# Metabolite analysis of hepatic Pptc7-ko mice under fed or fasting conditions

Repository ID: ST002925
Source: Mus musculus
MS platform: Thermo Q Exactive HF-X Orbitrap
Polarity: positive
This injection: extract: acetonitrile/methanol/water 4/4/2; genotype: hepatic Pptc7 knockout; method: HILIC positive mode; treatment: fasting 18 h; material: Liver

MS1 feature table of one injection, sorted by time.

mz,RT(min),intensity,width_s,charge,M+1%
112.087,13.07,8.1e5,22,1,6
156.042,13.09,1.6e6,7,-,-
111.056,13.13,5.2e5,104,-,-
304.161,13.14,2.4e5,5,-,-
170.092,13.20,4.3e5,72,-,-
425.044,13.22,6.0e5,8,1,14
101.071,13.23,4.4e5,104,-,-
170.058,13.24,4.7e5,7,-,-
113.108,13.24,2.6e5,60,-,-
110.072,13.25,1.1e6,106,-,-
157.080,13.26,6.1e5,106,-,-
90.092,13.36,4.1e5,93,-,-
144.982,13.39,8.4e5,304,-,-
196.073,13.39,4.5e5,6,1,7
116.107,13.43,3.3e5,48,-,-
404.175,13.44,3.1e5,8,1,21
249.063,13.49,1.1e6,7,1,9
74.061,13.53,4.3e5,255,-,-
100.087,13.55,2.8e6,116,1,5
132.102,13.55,3.3e5,201,-,-
104.071,13.55,2.7e5,87,-,-
146.980,13.57,3.6e5,303,-,-
108.056,13.62,3.4e5,135,-,-
210.089,13.67,3.3e5,13,1,8
686.439,13.71,2.6e5,176,1,29
685.436,13.79,5.7e5,176,-,-
120.081,13.79,2.4e5,389,-,-
144.102,13.90,4.4e5,6,1,7
194.058,13.93,7.6e5,7,1,7
345.078,14.01,3.0e5,10,1,13
296.116,14.09,3.0e5,12,-,-
116.107,14.16,3.0e5,123,-,-
246.156,14.18,4.2e5,8,1,9
232.140,14.24,2.8e5,6,-,-
139.058,14.27,2.4e5,7,-,-
284.032,14.28,2.9e6,6,1,4
222.029,14.28,1.7e6,6,1,5
367.139,14.28,1.6e6,5,1,10
262.050,14.28,1.5e6,6,1,5
389.121,14.28,1.1e6,5,1,13
362.010,14.28,1.1e6,6,1,13
132.077,14.28,8.5e5,175,1,5
439.987,14.28,3.8e5,6,1,27
449.088,14.28,3.4e5,5,1,20
340.028,14.28,3.2e5,6,1,9
228.037,14.29,3.9e5,7,-,-
86.097,14.29,3.2e5,35,-,-
69.045,14.29,2.9e5,100,-,-
300.006,14.29,2.8e5,6,-,-
535.975,14.29,2.7e5,7,1,28
102.092,14.30,2.9e6,9,1,7
120.102,14.30,1.4e6,9,1,7
157.061,14.30,2.6e5,241,-,-
139.058,14.39,2.3e5,5,-,-
318.202,14.45,3.4e5,7,1,15
105.043,14.57,1.9e6,348,-,-
69.045,14.57,3.1e5,209,-,-
250.093,14.58,3.7e5,19,1,12
298.097,14.59,4.8e5,18,1,11
101.071,14.59,3.9e5,188,-,-
203.139,14.68,3.2e5,9,1,12
139.058,14.85,2.3e5,12,-,-
375.224,14.87,8.2e5,6,1,18
139.058,15.05,2.3e5,8,-,-
218.150,15.07,9.5e5,8,1,10
232.140,15.15,8.0e5,7,1,8
242.642,15.33,1.1e6,13,2,23
484.277,15.33,1.1e6,14,1,27
357.123,15.34,6.4e5,15,1,18
139.058,15.36,2.5e5,7,-,-
204.123,15.46,6.1e5,176,1,11
126.022,15.46,5.3e5,213,-,-
177.123,15.47,1.7e6,33,-,-
139.058,15.47,2.4e5,3,-,-
139.058,15.76,2.6e5,15,-,-
139.058,16.05,2.7e5,18,-,-
189.135,16.16,2.5e6,14,1,8
204.147,16.16,3.6e5,13,-,-
204.134,16.17,6.1e5,10,1,10
139.058,16.17,2.7e5,3,-,-
221.149,16.19,4.2e5,9,-,-
139.058,16.37,2.9e5,14,-,-
309.165,16.48,3.5e5,15,-,-
190.119,16.49,3.5e5,10,1,7
272.172,16.64,5.2e5,10,1,12
175.119,16.76,7.4e5,10,1,6
147.113,16.90,5.2e5,10,1,7
104.107,17.12,5.8e5,13,-,-
139.058,17.12,3.1e5,47,-,-
115.087,17.18,3.5e5,4,-,-
74.061,17.26,3.0e5,5,-,-
129.102,17.30,6.2e5,10,1,7
100.076,17.30,3.7e5,11,-,-
118.123,17.30,2.6e5,205,-,-
70.066,17.31,1.9e6,10,1,5
102.092,17.31,1.4e6,10,1,6
134.094,17.31,2.4e5,10,-,-
99.092,17.32,1.2e6,10,1,6
106.087,17.32,4.6e5,229,-,-
191.077,17.32,3.5e5,8,-,-
